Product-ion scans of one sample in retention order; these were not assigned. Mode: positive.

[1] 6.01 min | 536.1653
299.062  1000 / 281.052  427 / 149.045  423 / 415.037  393 / 344.977  190 / 167.056  157 / 359.029  145 / 223.064  94 / 221.085  80 / 239.095  66 / 341.018  57 / 326.966  36 / 225.044  32 / 355.070  29 / 503.108  22

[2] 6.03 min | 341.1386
324.266  1000 / 325.201  989 / 91.052  644 / 92.079  413 / 307.281  355 / 236.243  341 / 297.258  311 / 220.182  242 / 249.159  216 / 219.229  200 / 250.157  159 / 222.121  138 / 282.184  126 / 242.181  113 / 296.262  109 / 258.146  103 / 241.226  103 / 225.230  101 / 279.268  101 / 306.242  99 / 310.233  94 / 235.218  90 / 105.038  89 / 123.096  89 / 113.052  88 / 111.097  86 / 257.123  84 / 221.185  80

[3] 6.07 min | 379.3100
334.253  1000 / 88.122  619 / 292.222  238 / 361.224  137 / 362.195  74 / 293.182  45 / 320.231  30 / 321.286  22

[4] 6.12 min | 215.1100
197.113  1000 / 187.140  790 / 179.105  187 / 173.084  178 / 198.139  167 / 104.983  155 / 154.969  137 / 169.066  132 / 137.042  102 / 123.151  99 / 141.005  83 / 159.135  53 / 157.129  49 / 95.055  43 / 127.080  42 / 183.135  40 / 131.068  39 / 171.183  35 / 181.220  34 / 196.220  32 / 161.138  31 / 200.207  31 / 187.880  29 / 121.122  23 / 129.105  21

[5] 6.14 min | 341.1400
91.044  1000 / 323.171  517 / 219.132  452 / 235.065  378 / 249.085  231 / 113.092  125 / 111.002  123 / 159.058  112 / 281.179  100 / 257.093  97 / 295.243  97 / 305.161  86 / 183.151  71 / 221.128  71 / 123.011  71 / 105.037  67 / 197.151  66 / 189.058  65 / 267.196  58 / 233.151  54 / 253.095  52 / 129.091  50 / 201.177  49 / 324.158  49 / 95.109  46 / 195.104  46 / 121.099  45 / 283.132  45

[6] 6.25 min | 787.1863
769.375  1000 / 602.682  555 / 770.525  248 / 601.757  151 / 184.092  131 / 743.326  127 / 752.459  105 / 751.437  104 / 775.605  96 / 563.242  92 / 577.054  91 / 773.892  79 / 686.148  71 / 578.990  70 / 600.980  69 / 193.157  67 / 634.143  66 / 661.013  66 / 778.702  64 / 399.384  62 / 724.444  62 / 711.742  61 / 209.043  60 / 741.484  59 / 402.358  56 / 716.607  53 / 411.467  51 / 618.748  50

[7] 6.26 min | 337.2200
320.241  1000 / 319.232  391 / 292.250  184 / 279.224  46 / 253.173  41 / 277.259  38 / 301.288  34 / 291.211  23 / 179.086  22 / 263.224  21 / 309.133  21

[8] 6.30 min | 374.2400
357.189  1000 / 356.278  810 / 291.140  767 / 339.250  241 / 300.293  212 / 355.306  194 / 311.310  115 / 329.188  114 / 290.268  114 / 318.222  106 / 88.076  105 / 297.185  104 / 344.175  84 / 273.247  84 / 169.147  76 / 328.304  72 / 157.055  70 / 207.062  69 / 314.213  66 / 292.254  64 / 299.179  63 / 346.370  59 / 123.041  59 / 251.295  57 / 183.173  55 / 254.158  53 / 269.136  51 / 111.046  48

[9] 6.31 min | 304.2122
287.162  1000 / 286.188  909 / 211.078  746 / 269.088  287 / 237.240  135 / 141.129  115 / 185.183  114 / 258.196  109 / 125.070  108 / 251.253  106 / 111.121  104 / 127.121  97 / 169.142  96 / 113.075  87 / 219.187  81 / 171.129  77 / 230.195  77 / 241.143  71 / 233.190  66 / 247.969  64 / 226.175  50 / 228.176  49 / 246.248  47 / 137.107  44 / 277.126  44 / 276.188  44 / 272.122  43 / 188.054  41

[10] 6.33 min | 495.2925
437.214  1000 / 477.268  974 / 408.303  601 / 435.373  473 / 419.439  255 / 407.463  209 / 365.305  192 / 478.338  190 / 451.321  184 / 295.046  176 / 463.374  168 / 309.353  152 / 293.214  138 / 421.373  132 / 460.380  130 / 393.372  125 / 379.373  112 / 439.332  106 / 249.238  101 / 321.241  99 / 397.441  90 / 381.359  90 / 418.286  87 / 448.415  84 / 391.278  82 / 323.186  82 / 267.228  77 / 193.184  74

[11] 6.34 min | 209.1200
191.098  1000 / 149.027  433 / 123.002  293 / 163.154  116 / 151.116  115 / 153.036  75 / 167.143  70 / 135.096  61 / 181.146  59 / 173.175  44 / 165.148  35 / 113.123  27 / 139.076  25 / 109.077  25 / 177.198  24 / 133.032  20

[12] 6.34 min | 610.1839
355.070  1000 / 285.010  277 / 221.084  235 / 299.062  225 / 239.095  175 / 149.045  160 / 281.051  104 / 400.985  98 / 415.037  94 / 418.995  76 / 167.056  55 / 344.977  47 / 225.043  22 / 267.000  22

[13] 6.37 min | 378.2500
360.229  1000 / 292.202  417 / 332.234  46 / 277.155  22

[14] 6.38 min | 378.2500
292.256  1000 / 360.272  726 / 361.215  448 / 343.241  32

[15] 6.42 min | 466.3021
448.345  1000 / 449.317  865 / 408.275  576 / 419.342  558 / 392.295  168 / 393.408  149 / 447.528  143 / 457.969  105 / 379.299  104 / 365.338  103 / 378.309  96 / 403.439  94 / 390.306  89 / 381.198  89 / 431.343  88 / 364.296  78 / 157.066  66 / 420.319  63 / 389.218  62 / 407.276  60 / 123.130  58 / 372.358  48 / 369.289  46 / 434.244  44 / 406.432  43 / 430.393  43 / 423.983  42 / 422.437  41

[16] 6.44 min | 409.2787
392.257  1000 / 293.201  336 / 292.204  217 / 391.358  124 / 333.266  81 / 361.256  57 / 332.273  40 / 349.312  24 / 362.256  23 / 360.249  22 / 364.351  21

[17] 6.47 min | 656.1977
639.373  1000 / 621.232  759 / 638.461  300 / 647.654  109 / 562.571  101 / 596.287  89 / 226.097  81 / 598.844  76 / 612.123  67 / 240.143  61 / 526.415  55 / 369.204  54 / 239.169  52 / 569.818  51 / 630.495  50 / 296.260  47 / 441.298  46 / 580.428  44 / 368.260  44 / 603.535  43 / 514.485  39 / 479.038  39 / 370.866  38 / 624.316  38 / 637.380  37 / 527.437  36 / 558.474  36 / 550.961  35

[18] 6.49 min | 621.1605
577.211  1000 / 193.030  169 / 577.849  37 / 148.926  31 / 603.515  21

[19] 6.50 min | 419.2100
374.310  1000 / 401.314  492 / 317.213  410 / 402.375  146 / 275.161  94 / 391.389  89 / 384.333  73 / 345.267  67 / 375.060  67 / 297.231  63 / 331.302  49 / 293.268  48 / 359.129  48 / 387.289  47 / 383.347  45 / 400.425  44 / 271.098  42 / 221.144  42 / 127.066  42 / 305.325  39 / 363.283  38 / 375.867  36 / 360.318  34 / 373.284  31 / 123.065  29 / 253.132  27 / 361.218  27 / 343.281  26

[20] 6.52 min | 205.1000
187.111  1000 / 163.077  890 / 177.188  344 / 146.957  175 / 149.159  173 / 161.156  172 / 163.817  154 / 187.982  116 / 145.095  99 / 109.136  80 / 135.160  70 / 121.142  51 / 112.135  44 / 175.190  44 / 119.135  37 / 171.134  29 / 133.113  27 / 97.084  27 / 173.164  25 / 200.919  25

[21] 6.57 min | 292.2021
274.224  1000 / 209.114  605 / 275.180  521 / 234.292  132 / 256.176  118 / 148.971  109 / 232.230  101 / 257.169  82 / 218.219  79 / 273.239  71 / 170.191  68 / 219.099  65 / 264.334  62 / 260.218  61 / 248.262  59 / 229.199  57 / 236.198  54 / 250.278  50 / 178.127  49 / 208.190  48 / 204.236  44 / 241.905  43 / 160.181  42 / 150.004  39 / 172.219  38 / 195.111  33 / 233.195  32 / 131.139  32

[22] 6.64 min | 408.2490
292.173  1000 / 332.233  265 / 360.237  127 / 361.247  55 / 390.255  32 / 293.007  20

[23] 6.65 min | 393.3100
376.305  1000 / 320.270  819 / 293.223  815 / 375.296  486 / 333.177  323 / 292.234  259 / 374.272  249 / 348.285  232 / 123.055  174 / 290.306  99 / 291.241  80 / 254.238  63 / 309.289  55 / 308.216  44 / 294.235  35 / 335.280  33 / 319.235  30 / 357.325  30 / 289.217  28 / 306.247  27 / 377.098  24 / 329.313  21

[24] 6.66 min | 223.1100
105.013  1000 / 205.084  613 / 165.109  116 / 149.047  107 / 123.045  81 / 147.061  75 / 187.093  56 / 101.077  55 / 181.091  52 / 177.158  46 / 163.074  35 / 179.145  29 / 145.113  26 / 127.097  26 / 153.034  24 / 161.184  22 / 99.077  22

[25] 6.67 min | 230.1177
212.180  1000 / 213.153  640 / 195.126  237 / 170.187  102 / 202.225  78 / 172.102  52 / 155.200  42 / 184.167  41 / 177.224  40 / 194.241  34 / 199.190  32 / 159.181  32 / 151.128  31 / 128.970  29 / 214.035  27 / 161.180  26 / 226.275  25 / 156.190  24 / 154.170  21 / 182.942  20

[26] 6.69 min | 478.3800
391.270  1000 / 373.260  120 / 307.213  102 / 289.203  46

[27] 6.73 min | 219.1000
201.114  1000 / 173.117  264 / 191.159  219 / 175.203  124 / 177.122  119 / 149.065  87 / 161.098  71 / 159.130  56 / 163.136  45 / 91.060  42 / 141.021  40 / 145.074  38 / 178.097  36 / 201.807  36 / 135.047  31 / 123.149  29 / 147.044  28 / 109.099  21

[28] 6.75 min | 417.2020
399.257  1000 / 400.294  474 / 329.282  217 / 398.393  193 / 357.264  180 / 343.184  146 / 389.276  135 / 371.226  123 / 265.235  121 / 361.232  118 / 381.346  115 / 382.256  113 / 267.152  110 / 359.250  109 / 375.218  104 / 313.276  101 / 285.157  93 / 197.169  86 / 227.140  85 / 314.318  84 / 255.221  78 / 372.275  75 / 221.225  74 / 358.232  74 / 211.239  74 / 383.304  68 / 330.258  64 / 332.326  61

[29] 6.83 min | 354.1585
336.251  1000 / 337.210  321 / 318.264  166 / 280.261  132 / 294.281  123 / 103.119  112 / 271.140  95 / 175.155  93 / 335.355  91 / 308.208  87 / 298.180  79 / 295.270  77 / 270.240  76 / 322.201  67 / 319.231  60 / 326.137  56 / 291.293  52 / 266.246  51 / 293.304  51 / 252.098  48 / 185.206  48 / 224.184  46 / 195.099  45 / 321.242  45 / 222.196  42 / 309.288  40 / 203.115  39 / 161.168  36

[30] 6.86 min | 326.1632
308.170  1000 / 223.097  922 / 243.064  447 / 219.024  429 / 309.233  371 / 298.302  232 / 281.183  179 / 290.235  103 / 291.155  97 / 265.945  86 / 294.205  84 / 267.159  66 / 222.246  56 / 242.184  54 / 225.203  46 / 207.186  45 / 263.270  45 / 153.025  45 / 250.232  44 / 226.157  43 / 252.151  43 / 296.235  42 / 219.877  41 / 280.228  40 / 270.123  35 / 139.133  34 / 282.172  34 / 159.009  32

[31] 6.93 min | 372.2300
288.126  1000 / 372.225  786 / 354.180  575 / 355.164  559 / 327.157  174 / 289.099  103 / 326.151  54 / 356.020  54 / 312.097  52 / 309.260  44 / 270.248  34 / 337.207  34 / 336.290  33 / 256.128  29 / 284.163  29 / 240.189  26 / 260.263  24 / 259.140  23 / 298.242  23 / 330.379  21

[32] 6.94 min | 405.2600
387.272  1000 / 388.212  765 / 360.248  714 / 327.246  465 / 345.276  354 / 369.345  182 / 304.222  152 / 347.295  148 / 373.436  127 / 359.316  123 / 361.306  112 / 230.996  100 / 370.325  93 / 285.225  93 / 396.687  86 / 349.222  84 / 287.146  80 / 374.374  77 / 267.166  60 / 377.314  60 / 303.239  56 / 343.316  52 / 233.175  51 / 371.337  51 / 123.143  49 / 305.291  47 / 317.370  46 / 249.223  42

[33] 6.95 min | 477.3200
459.296  1000 / 460.252  789 / 365.259  748 / 477.316  528 / 419.345  354 / 442.276  233 / 458.518  230 / 140.098  218 / 403.294  215 / 378.387  181 / 364.342  172 / 441.257  165 / 417.241  163 / 445.354  146 / 432.116  130 / 338.247  121 / 447.149  119 / 469.097  114 / 329.190  107 / 334.178  105 / 343.194  104 / 401.350  98 / 372.309  91 / 361.232  89 / 375.309  87 / 376.243  87 / 271.182  85 / 255.144  82

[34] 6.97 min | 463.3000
445.264  1000 / 446.213  841 / 405.284  604 / 403.197  304 / 364.356  247 / 369.137  218 / 387.105  208 / 376.268  198 / 305.131  103 / 390.302  93 / 400.451  91 / 417.280  88 / 372.279  88 / 389.175  88 / 433.294  87 / 418.145  86 / 427.361  83 / 362.315  77 / 428.309  76 / 333.180  76 / 351.212  76 / 435.253  75 / 344.274  69 / 291.329  68 / 215.081  67 / 431.263  64 / 331.096  59 / 325.058  58

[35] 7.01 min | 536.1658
299.062  1000 / 281.052  470 / 149.045  457 / 415.037  410 / 344.977  206 / 167.056  177 / 359.029  152 / 221.085  91 / 223.064  83 / 239.095  66 / 341.018  65 / 326.966  30 / 225.043  28 / 503.107  28

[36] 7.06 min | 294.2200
276.181  1000 / 258.253  179 / 262.195  162 / 277.175  158 / 181.951  119 / 248.218  91 / 164.025  89 / 176.109  84 / 238.222  69 / 235.187  63 / 193.149  59 / 252.172  55 / 234.149  54 / 221.208  53 / 266.266  49 / 174.080  48 / 237.167  45 / 150.135  42 / 148.156  42 / 109.050  40 / 210.130  40 / 167.114  40 / 178.168  39 / 209.142  38 / 249.151  36 / 251.298  36 / 277.899  35 / 208.211  34

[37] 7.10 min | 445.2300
429.090  1000 / 427.357  269 / 295.233  174 / 239.157  164 / 385.271  129 / 377.285  117 / 387.349  116 / 329.238  112 / 371.323  103 / 313.262  89 / 376.261  84 / 255.139  82 / 297.292  64 / 357.327  63 / 341.249  57 / 269.231  57 / 253.238  57 / 296.306  52 / 197.178  52 / 369.333  46 / 195.107  45 / 409.397  43 / 283.231  42 / 426.514  42 / 181.109  40 / 353.419  40 / 355.134  37 / 413.285  32

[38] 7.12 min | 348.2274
330.226  1000 / 331.285  453 / 264.236  211 / 265.247  164 / 292.319  142 / 313.182  110 / 274.257  100 / 320.302  88 / 293.307  68 / 285.282  67 / 278.242  60 / 302.278  50 / 99.128  50 / 306.307  43 / 316.241  35 / 288.258  35 / 167.181  33 / 289.010  31 / 123.131  30 / 225.204  29 / 156.991  27 / 235.254  27 / 297.301  27 / 243.237  27 / 226.173  24 / 139.129  24 / 153.060  24 / 303.216  23

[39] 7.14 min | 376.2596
359.143  1000 / 358.226  536 / 293.254  155 / 277.148  144 / 341.179  108 / 302.249  97 / 206.105  79 / 346.286  68 / 313.234  57 / 299.191  45 / 292.295  44 / 316.338  44 / 320.276  41 / 209.054  41 / 111.078  40 / 123.090  36 / 99.069  32 / 169.095  31 / 330.255  30 / 115.021  29 / 157.139  29 / 125.126  28 / 360.115  28 / 253.168  27 / 113.122  25 / 237.122  25 / 334.231  24 / 340.140  24

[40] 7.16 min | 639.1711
621.376  1000 / 581.492  333 / 583.272  312 / 579.318  304 / 607.394  196 / 563.422  193 / 622.394  160 / 577.351  153 / 595.366  153 / 369.290  141 / 604.426  138 / 545.466  136 / 602.905  108 / 509.361  107 / 453.307  107 / 409.236  106 / 411.213  97 / 395.304  96 / 451.274  95 / 588.255  95 / 609.157  92 / 620.409  92 / 575.384  91 / 223.202  90 / 549.418  85 / 237.069  85 / 565.559  83 / 463.169  76

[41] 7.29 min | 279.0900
261.173  1000 / 205.062  232 / 243.223  153 / 221.149  133 / 149.037  110 / 233.248  100 / 157.128  95 / 219.138  67 / 123.079  53 / 201.169  50 / 235.174  50 / 261.921  42 / 237.214  42 / 173.004  37 / 251.220  35 / 119.090  33 / 191.218  30 / 260.064  29 / 139.132  29 / 217.170  28 / 175.180  26 / 223.156  26 / 109.074  26 / 193.061  26 / 249.298  25 / 179.126  24 / 151.097  24 / 137.116  24

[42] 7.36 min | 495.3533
408.321  1000 / 477.313  431 / 274.222  166 / 437.406  132 / 435.495  95 / 478.379  93 / 448.415  78 / 463.469  75 / 459.273  64 / 375.234  64 / 390.339  58 / 372.417  53 / 449.427  49 / 419.391  39 / 407.410  33 / 305.345  32 / 388.326  30 / 266.770  30 / 450.412  29 / 460.234  27 / 321.266  25 / 436.422  25 / 381.203  24 / 325.196  23 / 409.258  23 / 337.294  23 / 421.345  22 / 251.183  22

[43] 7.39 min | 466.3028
408.310  1000 / 448.355  975 / 419.427  761 / 449.290  500 / 406.361  153 / 390.378  117 / 434.341  111 / 379.352  89 / 407.392  88 / 430.059  86 / 430.746  83 / 392.345  70 / 421.717  63 / 409.239  59 / 378.385  58 / 190.141  58 / 410.242  50 / 403.331  46 / 331.326  46 / 420.278  43 / 339.766  43 / 447.332  42 / 414.731  41 / 457.673  41 / 325.269  38 / 423.390  37 / 319.349  36 / 347.151  36

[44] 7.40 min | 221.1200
149.040  1000 / 203.113  900 / 193.095  196 / 99.064  156 / 163.136  119 / 165.187  98 / 175.141  89 / 179.141  84 / 161.200  64 / 117.096  59 / 177.077  59 / 135.094  31 / 105.090  31 / 123.129  26 / 133.093  26 / 121.087  24 / 150.969  23

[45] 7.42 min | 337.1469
279.147  1000 / 319.226  709 / 203.158  164 / 261.219  157 / 277.244  102 / 320.172  79 / 301.255  78 / 216.227  68 / 145.049  53 / 259.252  45 / 291.237  40 / 309.150  36 / 231.171  30 / 235.156  29 / 215.164  29 / 292.277  29 / 253.222  27 / 278.154  24 / 281.151  24 / 173.172  23 / 165.075  23 / 175.084  23 / 217.169  22 / 295.181  21 / 122.974  21 / 263.231  21 / 233.276  21 / 305.343  20

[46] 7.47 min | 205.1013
187.083  1000 / 149.075  462 / 177.023  416 / 163.067  397 / 145.020  283 / 135.019  181 / 147.098  178 / 123.105  129 / 161.057  123 / 121.159  106 / 159.144  100 / 131.104  86 / 105.074  81 / 109.138  76 / 131.978  65 / 133.037  53 / 107.065  51 / 93.060  49 / 164.091  48 / 201.103  40 / 95.093  40 / 167.063  37 / 197.953  36 / 85.099  29 / 111.151  28 / 98.963  27 / 187.956  26

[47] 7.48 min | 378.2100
102.128  1000 / 360.265  109 / 346.107  41 / 360.120  31 / 332.186  30 / 294.119  29 / 294.182  24 / 102.092  22 / 248.127  21 / 99.044  20 / 97.064  20 / 223.110  20

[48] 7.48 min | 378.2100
102.101  1000 / 360.251  536 / 361.215  281 / 294.296  121 / 332.290  106 / 277.160  89 / 97.069  75 / 113.037  52 / 115.025  48 / 99.079  48 / 343.196  45 / 301.256  44 / 318.291  35 / 359.270  35 / 248.216  32 / 292.315  31 / 295.278  31 / 95.107  30 / 346.254  30 / 141.146  28 / 101.089  26 / 123.092  25 / 83.080  24 / 157.161  23 / 258.175  22 / 239.259  22 / 331.244  22

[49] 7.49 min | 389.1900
333.192  1000 / 105.037  934 / 106.069  572 / 283.079  532 / 371.276  395 / 282.091  352 / 265.158  279 / 264.140  166 / 127.016  149 / 267.100  131 / 107.060  130 / 281.083  127 / 266.137  102 / 372.193  102 / 128.089  95 / 329.191  85 / 271.134  78 / 235.106  66 / 263.136  63 / 120.031  61 / 119.061  57 / 246.102  48 / 288.294  48 / 343.250  44 / 129.078  42 / 247.091  41 / 97.073  37 / 353.269  36

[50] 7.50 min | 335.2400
216.139  1000 / 251.124  218 / 105.034  115 / 317.106  94 / 293.187  86 / 250.118  84 / 123.080  78 / 317.211  64 / 277.178  62 / 149.060  61 / 233.116  58 / 317.248  54 / 170.141  50 / 91.055  40 / 317.177  35 / 123.118  34 / 125.096  33 / 98.975  32 / 299.141  28 / 317.150  27 / 189.112  24 / 113.060  24 / 152.964  24 / 285.911  23 / 275.163  22 / 181.066  22 / 113.043  21 / 105.129  21

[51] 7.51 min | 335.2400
317.204  1000 / 216.097  529 / 251.112  324 / 233.065  178 / 299.304  156 / 277.219  125 / 317.971  123 / 275.206  91 / 307.165  88 / 303.128  72 / 289.274  64 / 250.223  56 / 293.247  56 / 217.040  49 / 181.133  44 / 291.216  44 / 123.153  44 / 229.153  40 / 247.194  37 / 179.181  35 / 221.122  34 / 149.062  32 / 278.120  31 / 241.218  31 / 305.207  30 / 259.194  27 / 201.206  26 / 213.153  25

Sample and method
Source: Homo sapiens
Acquired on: LTQ Orbitrap Velos
Preparation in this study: MPLEx chloroform/methanol extraction of cells; lipid (organic) phase dried and analysed by reversed-phase LC-MS/MS on LTQ Orbitrap Velos, positive mode, HSS T3 column.
Extract: MPLEx chloroform/methanol, lipid phase
Method: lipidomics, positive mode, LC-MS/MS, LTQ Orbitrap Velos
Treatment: mock infection
Material: primary human airway epithelial cells
Time: 36 h
Study: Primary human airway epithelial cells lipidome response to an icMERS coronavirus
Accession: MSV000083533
